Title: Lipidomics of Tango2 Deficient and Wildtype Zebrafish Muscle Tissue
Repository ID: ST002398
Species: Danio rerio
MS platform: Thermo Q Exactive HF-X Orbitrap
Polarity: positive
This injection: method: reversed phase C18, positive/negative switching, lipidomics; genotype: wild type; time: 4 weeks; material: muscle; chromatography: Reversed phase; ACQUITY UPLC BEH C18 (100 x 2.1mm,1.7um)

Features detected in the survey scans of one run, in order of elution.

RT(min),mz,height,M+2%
15.44,806.570,1.1e7,-
15.44,815.671,1.0e7,-
15.44,782.570,9.7e6,-
15.44,975.777,6.9e6,-
15.44,780.553,5.7e6,-
15.44,861.657,5.4e6,-
15.44,535.472,4.7e6,-
15.44,875.711,4.5e6,-
15.44,624.508,4.2e6,-
15.44,789.654,4.0e6,-
15.44,1090.874,3.7e6,-
15.44,759.574,3.7e6,-
15.44,808.585,3.7e6,-
15.44,788.616,3.6e6,-
15.44,832.587,3.3e6,-
15.44,1796.488,3.2e6,94
15.44,833.744,3.1e6,-
15.44,945.782,3.0e6,-
15.44,796.741,2.9e6,-
15.44,1140.890,2.9e6,-
15.44,901.726,2.8e6,-
15.44,974.914,2.7e6,-
15.44,1691.514,2.7e6,-
15.44,385.330,2.6e6,-
15.46,564.507,4.5e7,-
15.46,885.732,2.6e7,-
15.46,920.830,1.5e7,-
15.46,1092.887,1.0e7,29
15.46,681.581,9.0e6,-
15.46,811.639,8.0e6,-
15.46,1717.529,5.0e6,-
15.46,1056.899,4.5e6,-
15.46,1727.576,4.1e6,-
15.46,1066.870,3.8e6,-
15.46,1058.910,3.5e6,-
15.46,1769.559,3.5e6,-
15.46,711.629,2.9e6,-
15.46,1133.314,2.3e6,-
15.46,827.713,2.3e6,-
15.48,619.566,4.9e7,-
15.48,972.857,9.5e6,-
15.48,977.814,7.2e6,-
15.48,867.732,6.9e6,-
15.48,1743.542,5.7e6,-
15.48,1701.555,4.4e6,-
15.48,786.602,4.3e6,-
15.48,834.603,3.9e6,-
15.48,707.598,3.6e6,-
15.48,561.524,3.1e6,-
15.48,921.731,2.8e6,-
15.48,842.799,2.8e6,-
15.48,1451.995,2.4e6,-
15.50,594.554,2.8e7,-
15.50,843.743,2.2e7,-
15.50,844.743,2.0e7,-
15.50,879.741,1.4e7,-
15.50,937.763,1.0e7,25
15.50,985.819,8.3e6,-
15.50,903.743,7.3e6,-
15.50,560.476,3.2e6,-
15.50,1001.792,2.9e6,-
15.50,1650.447,2.8e6,-
15.50,1799.484,2.5e6,-
15.52,921.788,3.1e7,-
15.52,645.581,1.7e7,-
15.52,1108.930,5.1e6,-
15.52,830.801,3.0e6,-
15.55,1018.883,1.1e7,-
15.55,1736.521,9.3e6,-
15.55,669.583,6.4e6,-
15.55,1734.524,3.8e6,-
15.57,647.598,2.9e7,10
15.57,643.566,2.8e7,-
15.57,1319.235,1.7e7,60
15.57,947.805,1.7e7,36
15.57,673.587,1.7e7,-
15.57,1019.953,1.2e7,30
15.57,1326.278,1.1e7,-
15.57,1308.218,8.2e6,-
15.57,1738.517,6.4e6,-
15.57,984.045,5.8e6,-
15.57,963.778,4.3e6,-
15.57,811.761,2.9e6,-
15.57,997.818,2.7e6,-
15.59,968.865,5.5e7,-
15.59,992.865,3.6e7,-
15.59,621.582,2.3e7,-
15.59,973.817,4.8e6,-
15.59,521.457,2.3e6,-
15.61,935.804,5.4e7,-
15.61,893.815,4.3e7,17
15.61,952.783,9.7e6,-
15.61,1019.884,6.9e6,-
15.61,988.930,4.5e6,-
15.61,671.598,3.9e6,-
15.64,659.597,5.0e7,-
15.64,925.762,4.9e7,28
15.64,887.806,3.4e7,-
15.64,960.856,3.1e7,19
15.64,868.801,1.6e7,-
15.64,1797.600,9.4e6,-
15.64,948.890,6.2e6,-
15.64,1870.511,3.7e6,76
15.64,1823.604,2.9e6,-
15.66,1765.619,2.0e7,86
15.66,1770.570,1.3e7,66
15.66,1791.634,1.3e7,80
15.66,1754.604,7.6e6,80
15.66,1780.620,5.7e6,-
15.66,1817.651,4.0e6,70
15.66,265.253,2.8e6,-
15.66,865.722,2.7e6,-
15.68,1739.604,2.0e7,83
15.68,1744.555,1.1e7,80
15.68,1728.587,6.3e6,85
15.68,962.913,4.3e6,-
15.70,899.746,3.9e7,27
15.70,934.844,2.5e7,19
15.70,660.601,2.3e7,-
15.70,1713.587,1.2e7,-
15.70,963.909,6.1e6,-
15.70,1718.541,5.0e6,-
15.70,922.873,3.8e6,-
15.70,840.709,2.8e6,-
15.72,857.757,5.0e7,-
15.72,1032.896,4.1e7,-
15.72,683.597,3.0e7,-
15.72,687.629,2.3e7,-
15.72,873.730,1.5e7,-
15.72,859.765,1.1e7,-
15.72,1177.105,8.6e6,-
15.72,1812.537,5.5e6,-
15.72,1810.534,5.3e6,-
15.72,1753.599,2.3e6,-
15.75,1058.910,5.3e6,-
15.77,961.819,4.6e7,-
15.77,939.838,4.0e7,26
15.77,977.793,1.8e7,27
15.77,815.671,1.1e7,23
15.77,789.654,4.8e6,-
15.79,897.787,4.7e7,-
15.79,913.821,2.3e7,-
15.79,913.763,1.5e7,-
15.79,951.778,1.3e7,-
15.79,1094.903,1.3e7,-
15.79,1012.892,1.2e7,-
15.79,989.846,1.0e7,-
15.79,986.877,9.5e6,-
15.79,813.655,9.3e6,-
15.79,1011.836,7.1e6,-
15.79,949.864,6.7e6,-
15.79,645.630,6.0e6,-
15.79,1069.891,6.0e6,-
15.79,1142.901,5.6e6,-
15.79,906.761,5.0e6,-
15.79,1116.886,4.9e6,-
15.79,1066.872,3.9e6,-
15.79,533.415,3.8e6,-
15.79,1027.811,3.2e6,-
15.79,709.612,3.0e6,-
15.79,369.429,2.7e6,-
15.79,386.342,2.5e6,-
15.81,871.771,2.8e7,-
15.81,665.599,1.5e7,-
15.81,965.855,1.4e7,-
15.81,987.834,1.2e7,-
15.81,651.593,9.8e6,-
15.81,887.747,8.0e6,-
15.81,1060.926,6.6e6,-
15.81,707.599,6.1e6,-
15.81,1003.804,5.0e6,-
15.81,856.803,3.1e6,-
15.81,240.232,2.8e6,-
15.81,923.745,2.6e6,-
15.81,1038.905,2.5e6,-
15.81,711.627,2.4e6,-
15.84,1093.893,7.4e6,-
15.84,853.730,4.5e6,-
15.84,1118.901,3.4e6,-
15.84,811.640,2.7e6,-
15.84,964.909,2.4e6,-
15.86,923.803,2.6e7,-
15.86,948.859,1.2e7,-
15.86,939.779,9.3e6,28
15.86,563.540,8.4e6,-
15.86,974.873,6.7e6,-
15.86,915.768,4.2e6,-
15.86,589.556,4.1e6,-
15.86,682.654,3.8e6,-
15.88,1009.899,3.0e7,-
15.88,668.618,5.2e6,-
15.88,1000.890,4.6e6,-
15.88,1101.051,3.5e6,-
15.88,509.849,3.0e6,-
15.90,645.582,4.4e7,-
15.90,647.597,3.5e7,-
15.90,949.819,1.9e7,-
15.90,879.744,9.2e6,-
15.90,905.760,7.4e6,-
15.90,965.794,7.1e6,32
